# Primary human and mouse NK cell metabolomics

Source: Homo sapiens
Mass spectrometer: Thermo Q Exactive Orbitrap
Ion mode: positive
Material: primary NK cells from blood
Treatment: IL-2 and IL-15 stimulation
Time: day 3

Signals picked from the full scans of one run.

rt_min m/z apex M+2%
10.71 175.023 1.8e5 -
10.71 297.056 1.5e5 11
10.71 274.040 1.5e5 14
10.76 116.071 2.3e5 -
10.76 133.097 2.0e5 -
11.63 84.081 3.5e5 -
11.68 246.181 2.2e5 -
11.74 147.113 1.1e7 -
11.74 130.086 6.8e6 -
11.74 169.094 8.5e5 -
11.74 148.116 7.4e5 -
11.74 358.200 5.4e5 5
11.74 129.102 3.4e5 2
11.80 191.076 4.0e5 -
12.13 175.125 3.0e5 -
12.13 175.108 1.8e5 -
12.18 175.119 6.5e7 -
12.18 386.206 1.2e6 4
12.18 176.116 9.7e5 -
12.18 158.092 9.4e5 2
12.18 197.101 7.4e5 -
12.18 116.071 6.1e5 -
12.18 371.211 5.0e5 -
12.18 130.097 4.7e5 -
12.18 349.230 3.9e5 -
12.18 219.108 3.3e5 -
12.18 157.108 1.7e5 -
12.18 179.090 1.6e5 -
12.18 393.193 1.3e5 -
12.24 219.082 2.7e5 -
12.24 175.129 1.6e5 -
12.53 322.076 2.3e5 -
12.53 344.058 1.5e5 -
13.04 123.040 1.3e5 -
15.48 128.947 2.0e5 -
15.48 166.975 1.7e5 -
15.53 128.953 6.4e7 1
15.53 234.917 1.4e7 1
15.53 274.909 1.3e7 1
15.53 340.881 6.6e6 2
